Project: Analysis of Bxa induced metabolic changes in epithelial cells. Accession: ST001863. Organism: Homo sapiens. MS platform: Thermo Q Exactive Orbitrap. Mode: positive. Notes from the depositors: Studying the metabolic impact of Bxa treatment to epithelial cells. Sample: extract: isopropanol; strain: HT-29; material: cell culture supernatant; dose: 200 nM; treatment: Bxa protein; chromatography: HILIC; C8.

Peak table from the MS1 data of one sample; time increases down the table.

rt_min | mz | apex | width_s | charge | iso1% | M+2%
10.63 | 344.143 | 2.2e4 | 13 | 2 | 43 | -
10.64 | 164.074 | 4.4e4 | 7 | - | - | -
10.66 | 203.081 | 1.1e5 | 6 | - | - | -
10.67 | 102.055 | 3.7e4 | 9 | - | - | -
10.67 | 74.096 | 7.7e4 | 11 | - | - | -
10.67 | 140.068 | 2.3e4 | 42 | - | - | -
10.70 | 156.077 | 5.8e4 | 21 | - | - | -
10.70 | 241.130 | 2.3e4 | 6 | - | - | -
10.71 | 203.081 | 1.1e5 | 2 | - | - | -
10.72 | 143.997 | 6.2e4 | 59 | - | - | -
10.74 | 74.096 | 7.9e4 | 2 | - | - | -
10.76 | 260.197 | 4.6e4 | 4 | 1 | 18 | -
10.79 | 74.096 | 8.3e4 | 4 | - | - | -
10.80 | 86.096 | 5.9e4 | 12 | - | - | -
10.82 | 250.178 | 3.7e4 | 140 | - | - | -
10.83 | 175.119 | 1.8e5 | 2 | - | - | -
10.83 | 74.096 | 8.4e4 | 1 | - | - | -
10.83 | 203.081 | 1.1e5 | 1 | - | - | -
10.84 | 144.982 | 5.9e4 | 66 | - | - | -
10.85 | 86.096 | 6.4e4 | 13 | - | - | -
10.89 | 74.096 | 8.8e4 | 9 | - | - | -
10.91 | 187.126 | 2.1e4 | 6 | - | - | -
10.92 | 203.081 | 1.1e5 | 6 | - | - | -
10.98 | 162.076 | 7.0e4 | 18 | - | - | -
10.98 | 246.181 | 9.3e4 | 4 | 1 | 13 | -
10.99 | 203.081 | 1.2e5 | 5 | - | - | -
11.00 | 74.096 | 8.9e4 | 4 | - | - | -
11.01 | 163.133 | 1.5e5 | 69 | - | - | -
11.06 | 203.081 | 1.1e5 | 3 | - | - | -
11.07 | 163.133 | 1.6e5 | 12 | - | - | -
11.07 | 144.982 | 6.2e4 | 14 | - | - | -
11.10 | 162.076 | 6.9e4 | 10 | - | - | -
11.11 | 203.081 | 1.2e5 | 2 | - | - | -
11.14 | 203.081 | 1.2e5 | 3 | - | - | -
11.14 | 86.096 | 6.2e4 | 18 | 1 | 6 | -
11.16 | 162.076 | 6.1e4 | 2 | - | - | -
11.20 | 129.102 | 3.9e4 | 5 | - | - | -
11.21 | 203.081 | 1.2e5 | 5 | - | - | -
11.23 | 170.081 | 1.3e5 | 20 | - | - | -
11.23 | 74.096 | 9.1e4 | 6 | - | - | -
11.23 | 146.081 | 6.2e4 | 111 | - | - | -
11.27 | 203.081 | 1.2e5 | 5 | - | - | -
11.30 | 132.102 | 1.3e5 | 14 | - | - | -
11.31 | 74.096 | 8.6e4 | 4 | - | - | -
11.38 | 203.081 | 1.1e5 | 1 | - | - | -
11.40 | 74.096 | 8.2e4 | 7 | - | - | -
11.42 | 163.133 | 1.6e5 | 14 | - | - | -
11.44 | 184.073 | 3.6e4 | 29 | - | - | -
11.45 | 226.952 | 2.4e4 | 154 | - | - | -
11.46 | 130.086 | 6.2e4 | 11 | - | - | -
11.50 | 74.096 | 8.7e4 | 2 | - | - | -
11.52 | 162.076 | 6.8e4 | 20 | - | - | -
11.52 | 125.986 | 2.1e5 | 5 | - | - | -
11.52 | 203.081 | 1.2e5 | 1 | - | - | -
11.53 | 163.133 | 1.6e5 | 4 | - | - | -
11.53 | 158.027 | 1.5e5 | 76 | - | - | -
11.54 | 162.076 | 6.5e4 | 4 | - | - | -
11.55 | 125.986 | 2.2e5 | 6 | - | - | -
11.57 | 296.046 | 5.9e4 | 240 | - | - | -
11.57 | 203.081 | 1.3e5 | 2 | - | - | -
11.59 | 223.988 | 2.5e4 | 208 | - | - | -
11.60 | 163.133 | 1.7e5 | 9 | - | - | -
11.62 | 357.250 | 2.8e4 | 5 | 1 | 26 | -
11.62 | 203.081 | 1.4e5 | 7 | - | - | -
11.62 | 179.128 | 3.5e4 | 5 | - | - | -
11.66 | 132.102 | 1.4e5 | 73 | - | - | -
11.66 | 74.096 | 9.3e4 | 12 | - | - | -
11.66 | 162.076 | 6.5e4 | 6 | - | - | -
11.67 | 86.096 | 5.3e4 | 8 | - | - | -
11.68 | 122.081 | 5.3e4 | 159 | - | - | -
11.69 | 125.986 | 2.1e5 | 8 | - | - | -
11.70 | 163.133 | 1.7e5 | 15 | - | - | -
11.70 | 203.081 | 1.2e5 | 2 | - | - | -
11.70 | 144.982 | 7.8e4 | 99 | - | - | -
11.71 | 84.960 | 6.2e4 | 254 | - | - | -
11.72 | 170.081 | 1.2e5 | 24 | - | - | -
11.76 | 203.081 | 1.2e5 | 3 | - | - | -
11.78 | 125.986 | 2.1e5 | 4 | - | - | -
11.78 | 162.076 | 7.6e4 | 10 | - | - | -
11.80 | 203.081 | 1.2e5 | 3 | - | - | -
11.80 | 86.096 | 6.0e4 | 25 | - | - | -
11.81 | 146.081 | 6.1e4 | 8 | - | - | -
11.90 | 203.081 | 1.2e5 | 5 | - | - | -
11.92 | 125.986 | 2.1e5 | 5 | - | - | -
11.94 | 203.081 | 1.3e5 | 3 | - | - | -
11.97 | 74.096 | 8.9e4 | 4 | - | - | -
12.01 | 203.081 | 1.3e5 | 3 | - | - | -
12.01 | 159.969 | 3.4e4 | 44 | - | - | -
12.02 | 125.986 | 2.0e5 | 2 | - | - | -
12.03 | 74.096 | 9.6e4 | 4 | 1 | 6 | -
12.04 | 163.133 | 1.8e5 | 7 | - | - | -
12.05 | 162.076 | 7.1e4 | 10 | - | - | -
12.07 | 203.081 | 1.3e5 | 3 | - | - | -
12.09 | 203.081 | 1.2e5 | 1 | - | - | -
12.11 | 118.065 | 5.5e4 | 126 | - | - | -
12.12 | 203.081 | 1.3e5 | 1 | - | - | -
12.12 | 158.027 | 1.7e5 | 35 | - | - | -
12.12 | 74.096 | 8.4e4 | 7 | - | - | -
12.13 | 143.997 | 5.5e4 | 263 | - | - | -
12.15 | 100.112 | 2.3e4 | 207 | - | - | -
12.16 | 125.986 | 2.1e5 | 8 | - | - | -
12.17 | 203.081 | 1.3e5 | 5 | - | - | -
12.19 | 125.986 | 2.0e5 | 3 | - | - | -
12.23 | 203.081 | 1.3e5 | 3 | - | - | -
12.26 | 203.081 | 1.4e5 | 3 | - | - | -
12.27 | 74.096 | 9.5e4 | 10 | - | - | -
12.30 | 125.986 | 2.0e5 | 9 | - | - | -
12.34 | 163.133 | 1.8e5 | 30 | - | - | -
12.36 | 123.055 | 2.7e4 | 314 | - | - | -
12.39 | 86.096 | 5.5e4 | 13 | - | - | -
12.44 | 125.986 | 1.9e5 | 4 | - | - | -
12.44 | 203.081 | 1.3e5 | 4 | - | - | -
12.46 | 216.085 | 1.1e5 | 163 | - | - | -
12.47 | 158.027 | 1.8e5 | 6 | - | - | -
12.47 | 74.096 | 8.6e4 | 12 | - | - | -
12.48 | 203.081 | 1.2e5 | 3 | - | - | -
12.48 | 113.964 | 4.9e4 | 72 | - | - | -
12.50 | 162.076 | 7.3e4 | 21 | - | - | -
12.54 | 125.986 | 1.9e5 | 15 | - | - | -
12.55 | 158.027 | 1.8e5 | 4 | - | - | -
12.56 | 204.134 | 5.7e4 | 103 | - | - | -
12.60 | 86.096 | 5.1e4 | 16 | - | - | -
12.62 | 162.076 | 7.4e4 | 8 | - | - | -
12.62 | 185.092 | 2.0e4 | 297 | - | - | -
12.62 | 203.081 | 1.3e5 | 2 | - | - | -
12.65 | 182.985 | 6.7e4 | 76 | - | - | -
12.66 | 162.112 | 2.3e4 | 179 | - | - | -
12.67 | 203.081 | 1.3e5 | 2 | - | - | -
12.67 | 74.096 | 8.6e4 | 6 | - | - | -
12.71 | 158.027 | 1.8e5 | 13 | - | - | -
12.73 | 126.055 | 3.3e4 | 311 | - | - | -
12.73 | 84.044 | 2.9e4 | 329 | - | - | -
12.75 | 144.066 | 3.3e4 | 302 | - | - | -
12.75 | 203.081 | 1.2e5 | 4 | - | - | -
12.75 | 171.149 | 6.2e4 | 211 | - | - | -
12.79 | 203.081 | 1.2e5 | 2 | - | - | -
12.80 | 132.102 | 1.1e5 | 3 | - | - | -
12.82 | 162.076 | 7.8e4 | 11 | - | - | -
12.83 | 125.986 | 1.8e5 | 3 | - | - | -
12.86 | 125.986 | 1.9e5 | 5 | - | - | -
12.89 | 158.027 | 1.9e5 | 12 | - | - | -
12.89 | 216.085 | 1.1e5 | 17 | - | - | -
12.90 | 130.159 | 2.0e4 | 363 | - | - | -
12.91 | 203.081 | 1.3e5 | 4 | - | - | -
12.94 | 159.969 | 4.7e4 | 58 | - | - | -
12.97 | 162.076 | 7.7e4 | 3 | - | - | -
12.98 | 125.986 | 1.8e5 | 5 | - | - | -
12.99 | 203.081 | 1.3e5 | 3 | - | - | -
12.99 | 132.102 | 1.2e5 | 44 | - | - | -
12.99 | 141.959 | 2.1e5 | 93 | - | - | -
13.02 | 203.081 | 1.3e5 | 2 | - | - | -
13.03 | 125.986 | 1.7e5 | 3 | - | - | -
13.06 | 158.027 | 1.8e5 | 2 | - | - | -
13.06 | 203.081 | 1.2e5 | 4 | - | - | -
13.07 | 74.096 | 8.0e4 | 4 | - | - | -
13.07 | 182.985 | 7.3e4 | 21 | 1 | 7 | -
13.07 | 163.133 | 1.9e5 | 33 | - | - | -
13.07 | 162.076 | 7.4e4 | 6 | - | - | -
13.08 | 144.982 | 7.2e4 | 17 | - | - | -
13.10 | 125.986 | 1.8e5 | 8 | - | - | -
13.13 | 144.982 | 6.0e4 | 3 | - | - | -
13.13 | 86.096 | 5.2e4 | 36 | - | - | -
13.14 | 146.081 | 6.3e4 | 78 | - | - | -
13.17 | 203.081 | 1.3e5 | 4 | - | - | -
13.19 | 239.149 | 4.1e4 | 316 | - | - | -
13.20 | 162.076 | 8.5e4 | 7 | - | - | -
13.22 | 113.964 | 5.4e4 | 39 | - | - | -
13.22 | 203.081 | 1.3e5 | 2 | - | - | -
13.23 | 158.027 | 1.8e5 | 9 | - | - | -
13.26 | 125.986 | 1.8e5 | 5 | - | - | -
13.27 | 74.096 | 8.6e4 | 17 | 1 | 6 | -
13.28 | 194.154 | 4.2e4 | 343 | - | - | -
13.28 | 163.133 | 1.9e5 | 22 | - | - | -
13.30 | 158.027 | 1.9e5 | 13 | - | - | -
13.32 | 182.985 | 7.6e4 | 13 | - | - | -
13.36 | 125.986 | 1.6e5 | 2 | - | - | -
13.37 | 128.071 | 5.2e4 | 212 | - | - | -
13.43 | 125.986 | 1.7e5 | 1 | - | - | -
13.43 | 74.096 | 7.9e4 | 3 | - | - | -
13.46 | 125.986 | 1.7e5 | 1 | - | - | -
13.48 | 125.986 | 1.6e5 | 3 | - | - | -
13.48 | 158.027 | 1.8e5 | 11 | - | - | -
13.48 | 74.096 | 8.6e4 | 4 | - | - | -
13.50 | 162.076 | 7.5e4 | 18 | - | - | -
13.52 | 163.133 | 1.9e5 | 12 | - | - | -
13.52 | 203.081 | 1.3e5 | 3 | - | - | -
13.52 | 182.985 | 7.2e4 | 2 | - | - | -
13.57 | 182.985 | 7.4e4 | 13 | - | - | -
13.60 | 74.096 | 7.6e4 | 4 | - | - | -
13.64 | 159.969 | 5.0e4 | 39 | - | - | -
13.65 | 144.982 | 7.4e4 | 18 | - | - | -
13.67 | 158.027 | 1.9e5 | 2 | - | - | -
13.68 | 125.986 | 1.6e5 | 2 | - | - | -
13.69 | 203.081 | 1.3e5 | 2 | - | - | -
13.69 | 152.118 | 2.2e4 | 362 | - | - | -
13.71 | 125.986 | 1.6e5 | 3 | - | - | -
13.72 | 74.096 | 8.4e4 | 5 | - | - | -
13.73 | 203.081 | 1.2e5 | 2 | - | - | -
13.73 | 118.065 | 5.8e4 | 123 | - | - | -
13.74 | 158.027 | 1.9e5 | 4 | - | - | -
13.76 | 125.986 | 1.7e5 | 4 | - | - | -
13.78 | 203.081 | 1.3e5 | 3 | - | - | -
13.79 | 128.071 | 5.4e4 | 76 | - | - | -
13.80 | 182.985 | 7.6e4 | 4 | - | - | -
13.84 | 162.076 | 8.3e4 | 5 | - | - | -
13.84 | 182.985 | 7.7e4 | 9 | 1 | 7 | -
13.87 | 132.102 | 1.2e5 | 19 | - | - | -
13.91 | 125.986 | 1.6e5 | 6 | - | - | -
13.92 | 163.133 | 1.9e5 | 16 | - | - | -
13.93 | 366.865 | 2.2e4 | 219 | - | - | -
13.96 | 203.081 | 1.3e5 | 4 | - | - | -
13.96 | 162.076 | 7.4e4 | 4 | - | - | -
13.96 | 141.000 | 6.5e4 | 206 | - | - | -
13.99 | 100.076 | 3.6e4 | 321 | - | - | -
14.00 | 162.076 | 7.4e4 | 2 | - | - | -
14.02 | 163.133 | 1.8e5 | 6 | - | - | -
14.02 | 125.986 | 1.6e5 | 2 | - | - | -
14.02 | 187.999 | 2.3e4 | 200 | - | - | -
14.03 | 158.027 | 1.9e5 | 14 | - | - | -
14.03 | 182.985 | 7.7e4 | 3 | 1 | 6 | -
14.04 | 125.986 | 1.6e5 | 1 | - | - | -
14.05 | 162.076 | 7.5e4 | 4 | - | - | -
14.10 | 203.081 | 1.3e5 | 2 | - | - | -
14.11 | 74.096 | 8.3e4 | 4 | - | - | -
14.11 | 162.076 | 7.7e4 | 4 | - | - | -
14.12 | 388.254 | 2.2e4 | 313 | - | - | -
14.14 | 125.986 | 1.6e5 | 2 | - | - | -
14.14 | 203.081 | 1.3e5 | 2 | - | - | -
14.16 | 86.096 | 4.7e4 | 121 | - | - | -
14.18 | 125.986 | 1.7e5 | 3 | - | - | -
14.18 | 203.081 | 1.2e5 | 4 | - | - | -
14.19 | 162.076 | 8.0e4 | 4 | - | - | -
14.20 | 158.027 | 1.8e5 | 3 | - | - | -
14.22 | 125.986 | 1.6e5 | 1 | - | - | -
14.23 | 163.133 | 1.9e5 | 13 | - | - | -
14.24 | 125.986 | 1.6e5 | 1 | - | - | -
14.24 | 344.228 | 2.4e4 | 315 | - | - | -
14.27 | 125.986 | 1.6e5 | 1 | - | - | -
14.27 | 182.985 | 8.4e4 | 7 | 1 | 4 | -
14.27 | 162.076 | 7.9e4 | 3 | - | - | -
14.28 | 74.096 | 7.1e4 | 2 | 1 | 9 | -
14.28 | 399.251 | 3.6e4 | 361 | - | - | -
14.30 | 125.986 | 1.6e5 | 5 | - | - | -
14.30 | 182.985 | 7.8e4 | 2 | 1 | 7 | -
14.30 | 162.076 | 7.7e4 | 4 | - | - | -
14.31 | 203.081 | 1.2e5 | 2 | - | - | -
14.32 | 144.982 | 7.9e4 | 35 | 1 | 6 | -
14.34 | 163.133 | 1.9e5 | 14 | - | - | -
14.36 | 125.986 | 1.6e5 | 2 | - | - | -
14.36 | 203.081 | 1.3e5 | 3 | - | - | -
14.39 | 182.985 | 7.9e4 | 7 | - | - | -
14.41 | 162.076 | 7.3e4 | 8 | - | - | -
14.41 | 146.081 | 6.6e4 | 89 | - | - | -
14.43 | 74.096 | 8.2e4 | 10 | - | - | -
14.45 | 158.027 | 1.8e5 | 4 | - | - | -
14.45 | 203.081 | 1.3e5 | 2 | - | - | -
14.45 | 125.986 | 1.6e5 | 6 | - | - | -
14.49 | 182.985 | 7.6e4 | 4 | - | - | -
14.50 | 158.027 | 1.9e5 | 4 | - | - | -
14.50 | 162.076 | 8.1e4 | 2 | - | - | -
14.53 | 162.076 | 7.2e4 | 4 | - | - | -
14.54 | 74.096 | 8.1e4 | 4 | 1 | 6 | -
14.54 | 173.454 | 2.3e4 | 3 | - | - | -
14.55 | 203.085 | 1.5e5 | 1 | 1 | 20 | -
14.55 | 189.070 | 7.8e4 | 1 | - | - | -
14.55 | 204.093 | 5.0e4 | 1 | - | - | -
14.55 | 215.073 | 3.5e4 | 1 | - | - | -
14.55 | 190.065 | 2.0e4 | 2 | - | - | -
14.55 | 214.096 | 2.1e4 | 5 | - | - | -
14.57 | 158.027 | 1.8e5 | 3 | - | - | -
14.57 | 182.985 | 8.6e4 | 10 | - | - | -
14.59 | 125.986 | 1.6e5 | 5 | - | - | -
14.60 | 144.982 | 7.6e4 | 5 | - | - | -
14.62 | 125.986 | 1.7e5 | 8 | - | - | -
14.63 | 162.076 | 7.4e4 | 3 | - | - | -
14.64 | 158.027 | 1.8e5 | 4 | - | - | -
14.65 | 163.133 | 1.8e5 | 2 | - | - | -
14.65 | 203.081 | 1.4e5 | 4 | - | - | -
14.67 | 100.112 | 2.2e4 | 154 | - | - | -
14.69 | 74.096 | 8.0e4 | 12 | - | - | -
14.69 | 182.985 | 7.8e4 | 2 | - | - | -
14.70 | 162.076 | 6.9e4 | 3 | - | - | -
14.71 | 163.133 | 1.9e5 | 4 | - | - | -
14.73 | 162.076 | 7.5e4 | 3 | - | - | -
14.73 | 128.071 | 5.0e4 | 76 | - | - | -
14.74 | 158.027 | 1.9e5 | 5 | - | - | -
14.77 | 125.986 | 1.6e5 | 2 | - | - | -
14.77 | 203.081 | 1.3e5 | 3 | - | - | -
14.78 | 163.133 | 1.8e5 | 3 | - | - | -
14.78 | 162.076 | 7.4e4 | 3 | - | - | -
14.81 | 203.081 | 1.2e5 | 2 | - | - | -
14.82 | 159.969 | 5.7e4 | 74 | - | - | -
14.82 | 158.027 | 1.8e5 | 2 | - | - | -
14.83 | 182.985 | 7.9e4 | 6 | - | - | -
14.85 | 203.081 | 1.3e5 | 2 | - | - | -
14.85 | 74.096 | 7.9e4 | 9 | - | - | -
14.85 | 113.964 | 6.6e4 | 26 | - | - | -
14.86 | 162.076 | 7.4e4 | 6 | - | - | -
14.86 | 163.133 | 1.8e5 | 5 | - | - | -
14.89 | 203.081 | 1.3e5 | 2 | - | - | -
14.90 | 141.959 | 2.1e5 | 3 | - | - | -
14.91 | 144.982 | 7.9e4 | 23 | - | - | -
14.92 | 158.027 | 1.8e5 | 1 | - | - | -
14.92 | 203.081 | 1.3e5 | 5 | - | - | -
14.92 | 182.985 | 8.2e4 | 6 | - | - | -
14.93 | 125.986 | 1.6e5 | 7 | - | - | -
14.94 | 158.027 | 1.8e5 | 3 | - | - | -
14.95 | 271.917 | 2.2e4 | 228 | - | - | -
14.96 | 163.133 | 1.8e5 | 6 | - | - | -
14.96 | 159.969 | 5.4e4 | 8 | - | - | -
14.96 | 114.091 | 2.5e4 | 321 | - | - | -
14.98 | 163.133 | 1.9e5 | 2 | - | - | -
14.99 | 158.027 | 1.9e5 | 3 | - | - | -
14.99 | 203.081 | 1.3e5 | 4 | - | - | -
15.00 | 182.985 | 8.3e4 | 4 | 1 | 9 | -
15.01 | 125.986 | 1.6e5 | 3 | - | - | -
15.03 | 125.986 | 1.6e5 | 2 | - | - | -
15.04 | 74.096 | 8.1e4 | 16 | - | - | -
15.04 | 158.027 | 1.8e5 | 2 | - | - | -
15.04 | 118.065 | 5.7e4 | 36 | - | - | -
15.05 | 182.985 | 8.4e4 | 10 | - | - | -
15.06 | 203.081 | 1.3e5 | 6 | - | - | -
15.09 | 162.076 | 8.6e4 | 25 | - | - | -
15.15 | 163.133 | 1.9e5 | 11 | - | - | -
15.15 | 125.986 | 1.7e5 | 3 | - | - | -
15.16 | 158.027 | 1.8e5 | 8 | - | - | -
15.19 | 125.986 | 1.6e5 | 2 | - | - | -
15.21 | 158.027 | 1.9e5 | 15 | - | - | -
15.21 | 203.081 | 1.3e5 | 4 | - | - | -
15.21 | 304.894 | 3.1e4 | 207 | - | - | -
15.23 | 125.986 | 1.6e5 | 4 | - | - | -
15.24 | 182.985 | 8.7e4 | 4 | - | - | -
15.25 | 146.980 | 4.0e4 | 305 | - | - | -
15.28 | 163.133 | 1.9e5 | 10 | - | - | -
15.29 | 74.096 | 8.5e4 | 21 | - | - | -
15.31 | 203.081 | 1.3e5 | 4 | - | - | -
15.31 | 182.985 | 8.2e4 | 4 | - | - | -
15.31 | 113.964 | 6.3e4 | 7 | - | - | -
15.32 | 125.986 | 1.6e5 | 3 | - | - | -
15.35 | 125.986 | 1.7e5 | 4 | - | - | -
15.39 | 203.081 | 1.3e5 | 4 | - | - | -
15.39 | 195.123 | 4.3e4 | 320 | - | - | -
15.43 | 125.986 | 1.7e5 | 2 | - | - | -
15.44 | 203.081 | 1.3e5 | 4 | - | - | -
15.46 | 182.985 | 8.8e4 | 4 | 1 | 7 | -
15.47 | 144.982 | 7.9e4 | 51 | 1 | 4 | -
15.49 | 125.986 | 1.6e5 | 5 | - | - | -
15.51 | 163.133 | 1.8e5 | 3 | - | - | -
15.52 | 203.081 | 1.3e5 | 2 | - | - | -
15.52 | 171.149 | 5.9e4 | 151 | - | - | -
15.52 | 86.096 | 4.4e4 | 31 | - | - | -
15.52 | 162.112 | 2.1e4 | 42 | - | - | -
15.52 | 159.969 | 5.7e4 | 36 | - | - | -
15.53 | 182.985 | 8.4e4 | 6 | 1 | 7 | -
15.55 | 203.081 | 1.4e5 | 7 | - | - | -
15.62 | 182.985 | 8.2e4 | 5 | 1 | 6 | -
15.63 | 132.102 | 1.1e5 | 27 | - | - | -
15.65 | 125.986 | 1.7e5 | 6 | - | - | -
15.66 | 163.133 | 1.8e5 | 7 | - | - | -
15.66 | 203.081 | 1.2e5 | 1 | - | - | -
15.66 | 74.096 | 7.9e4 | 8 | - | - | -
15.67 | 159.969 | 5.5e4 | 15 | - | - | -
15.70 | 125.986 | 1.6e5 | 2 | - | - | -
15.70 | 113.964 | 7.1e4 | 35 | - | - | -
15.70 | 170.081 | 5.0e4 | 23 | - | - | -
15.70 | 158.027 | 1.8e5 | 4 | - | - | -
15.70 | 163.133 | 1.7e5 | 2 | - | - | -
15.71 | 203.081 | 1.3e5 | 4 | - | - | -
15.71 | 182.985 | 8.6e4 | 7 | - | - | -
15.72 | 125.986 | 1.7e5 | 1 | - | - | -
15.74 | 300.202 | 2.2e4 | 252 | - | - | -
15.75 | 125.986 | 1.7e5 | 4 | - | - | -
15.75 | 162.076 | 8.0e4 | 24 | - | - | -
15.76 | 203.081 | 1.4e5 | 2 | - | - | -
15.78 | 158.027 | 1.9e5 | 4 | - | - | -
15.78 | 167.013 | 3.0e4 | 40 | - | - | -
15.78 | 298.878 | 2.8e4 | 215 | - | - | -
15.80 | 203.081 | 1.3e5 | 2 | - | - | -
15.80 | 182.985 | 8.1e4 | 3 | - | - | -
15.82 | 197.173 | 4.2e4 | 363 | - | - | -
15.83 | 182.985 | 8.0e4 | 2 | 1 | 6 | -
15.84 | 158.027 | 1.8e5 | 3 | - | - | -
15.87 | 74.096 | 7.7e4 | 5 | - | - | -
15.87 | 158.027 | 1.8e5 | 1 | - | - | -
15.96 | 198.185 | 2.0e5 | 1 | - | - | -
